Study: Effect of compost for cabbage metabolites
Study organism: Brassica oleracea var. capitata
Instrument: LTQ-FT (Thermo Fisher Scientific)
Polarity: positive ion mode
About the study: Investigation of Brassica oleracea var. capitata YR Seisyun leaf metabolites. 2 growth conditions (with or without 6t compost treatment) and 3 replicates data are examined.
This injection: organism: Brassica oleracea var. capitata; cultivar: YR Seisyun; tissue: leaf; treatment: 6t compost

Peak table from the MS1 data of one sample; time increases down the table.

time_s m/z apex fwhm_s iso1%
3290 235.173 1.2e4 10 -
3290 1140.570 8.1e3 17 -
3290 304.645 7.6e3 22 -
3292 844.690 2.1e4 14 51
3292 864.655 1.3e4 20 -
3292 1382.400 1.2e4 12 -
3292 1318.759 8.7e3 10 -
3294 939.603 1.8e4 15 47
3294 540.447 1.2e4 10 -
3294 842.627 1.2e4 40 -
3294 724.491 8.2e3 10 -
3294 189.020 8.1e3 15 -
3295 850.252 2.1e4 81 78
3297 934.648 4.1e4 20 49
3297 924.273 1.1e4 12 -
3302 540.593 4.4e4 16 -
3302 188.016 3.8e4 9 -
3302 378.018 3.3e4 13 -
3302 311.994 3.1e4 10 -
3302 469.354 3.0e4 128 -
3302 189.015 2.2e4 13 -
3302 189.016 1.9e4 16 -
3302 117.589 1.7e4 21 -
3304 189.018 3.9e4 7 -
3304 188.017 3.6e4 13 -
3304 405.210 3.4e4 16 -
3304 304.645 3.1e4 15 22
3304 570.326 2.5e4 14 -
3304 188.021 2.3e4 13 -
3304 540.964 2.3e4 6 -
3304 552.356 2.2e4 11 -
3304 405.201 2.0e4 21 -
3304 117.590 1.5e4 28 -
3304 405.451 1.4e4 14 -
3304 818.872 9.3e3 17 -
3306 1123.649 4.5e4 14 -
3306 1080.891 4.2e4 12 -
3306 189.019 3.9e4 6 -
3306 188.018 3.4e4 15 -
3306 304.636 2.7e4 27 -
3306 657.266 2.3e4 12 -
3306 843.456 2.2e4 9 -
3306 640.287 2.1e4 16 -
3306 1362.772 2.1e4 12 -
3306 541.949 1.7e4 9 -
3306 117.590 1.6e4 14 -
3306 236.177 1.3e4 18 -
3306 1101.557 1.3e4 14 92
3306 818.397 1.2e4 13 86
3306 376.012 8.5e3 10 -
3307 304.634 4.2e4 26 -
3307 405.196 3.2e4 26 -
3307 546.613 2.7e4 11 -
3307 405.447 2.7e4 23 -
3307 1495.850 2.2e4 27 -
3307 609.220 1.4e4 14 -
3307 223.466 1.1e4 21 -
3307 304.629 1.1e4 18 -
3307 223.468 1.1e4 17 -
3309 819.417 3.0e4 17 -
3309 1081.224 2.8e4 14 -
3309 834.911 2.8e4 14 -
3309 1080.222 2.6e4 11 150
3309 188.022 1.8e4 6 -
3309 818.373 1.2e4 12 -
3309 1114.522 1.0e4 11 -
3309 203.095 8.0e3 14 -
3309 405.438 7.0e3 23 -
3310 579.271 1.3e4 12 -
3310 305.143 1.3e4 17 -
3312 154.000 2.7e4 9 -
3312 307.989 2.4e4 14 -
3312 270.308 1.4e4 9 -
3312 309.986 1.0e4 6 -
3312 405.469 7.5e3 19 -
3313 265.954 1.8e4 5 -
3315 153.998 1.0e4 9 -
3316 267.951 2.8e4 9 -
3319 534.936 2.3e4 6 -
3319 154.001 1.6e4 21 -
3319 154.998 1.2e4 13 -
3319 541.617 1.1e4 15 -
3321 311.992 2.4e4 13 -
3321 154.997 1.2e4 9 -
3321 311.004 1.0e4 19 -
3321 821.409 7.7e3 16 -
3327 380.033 4.0e4 12 -
3327 154.001 3.5e4 12 -
3327 313.992 1.9e4 20 -
3327 540.605 1.8e4 10 -
3327 154.002 1.4e4 18 -
3327 405.220 1.1e4 12 -
3327 570.828 9.0e3 7 -
3328 810.338 4.2e4 6 -
3328 307.989 1.8e4 19 -
3328 309.986 1.5e4 18 -
3330 405.461 2.4e4 6 -
3330 306.980 7.7e3 18 -
3334 829.391 8.0e3 33 -
3340 561.843 7.9e3 18 -
3342 551.352 2.9e4 7 -
3342 307.989 1.9e4 11 -
3342 154.001 1.5e4 9 -
3342 570.827 9.5e3 20 -
3345 1335.873 8.3e3 26 -
3346 267.951 4.2e4 9 -
3352 308.977 9.0e3 9 -
3354 810.339 4.3e4 6 80
3354 405.210 2.5e4 9 -
3354 154.001 2.4e4 14 19
3354 1102.637 1.8e4 9 21
3354 309.986 1.5e4 11 -
3354 534.937 1.4e4 21 -
3354 154.999 1.4e4 20 -
3354 313.992 1.3e4 20 -
3354 810.478 1.1e4 8 54
3354 609.219 1.1e4 9 -
3354 203.097 1.0e4 23 -
3354 611.300 7.2e3 41 -
3355 378.040 7.5e3 15 -
3358 611.262 8.4e3 20 -
3360 311.988 1.7e4 15 20
3360 1101.617 1.7e4 21 -
3360 310.994 1.1e4 12 -
3360 550.836 8.9e3 29 -
3360 117.589 8.7e3 12 -
3360 223.466 8.5e3 12 -
3360 265.949 7.0e3 24 -
3361 378.030 1.3e4 26 -
3364 829.392 7.6e3 34 -
3369 380.032 1.9e4 11 -
3369 307.989 1.2e4 9 -
3370 235.183 2.4e4 11 -
3370 154.000 1.4e4 17 -
3370 309.986 1.2e4 11 -
3370 155.000 8.0e3 17 -
3375 378.040 7.9e3 17 -
3377 810.339 4.3e4 12 -
3377 1123.649 2.5e4 14 -
3377 307.989 2.0e4 20 -
3377 534.937 1.3e4 29 -
3377 1361.215 1.2e4 9 -
3377 154.999 1.2e4 17 -
3377 810.979 1.0e4 12 -
3377 819.918 1.0e4 18 -
3377 405.219 9.2e3 15 -
3377 545.945 8.0e3 14 -
3377 540.623 7.1e3 23 -
3378 611.268 7.9e3 11 -
3380 609.229 1.0e4 12 -
3381 304.641 4.2e4 14 -
3381 818.897 1.0e4 11 -
3381 818.869 9.1e3 8 -
3381 812.405 7.4e3 14 -
3381 236.180 7.3e3 9 -
3381 203.096 7.2e3 18 -
3381 562.345 7.0e3 51 -
3383 312.998 3.2e4 14 -
3383 308.977 7.0e3 32 -
3386 570.828 7.7e3 35 -
3387 311.992 2.2e4 14 -
3387 818.374 7.3e3 27 79
3390 235.183 3.5e4 6 -
3390 154.001 2.6e4 8 -
3390 541.282 2.2e4 8 -
3390 311.999 1.9e4 8 -
3390 304.646 1.8e4 58 -
3390 309.986 1.3e4 31 -
3390 269.948 1.3e4 21 -
3390 611.278 1.1e4 12 -
3390 153.999 9.9e3 17 -
3390 1115.025 7.9e3 23 -
3393 829.893 7.5e3 9 -
3403 810.339 4.0e4 11 -
3403 312.998 3.5e4 14 -
3403 570.326 1.4e4 20 -
3403 313.992 1.2e4 6 -
3403 535.272 1.1e4 35 -
3403 626.345 1.0e4 6 -
3403 640.288 9.1e3 37 66
3403 203.096 8.4e3 14 -
3403 819.919 7.4e3 8 -
3404 235.183 2.3e4 8 -
3404 154.001 1.3e4 11 -
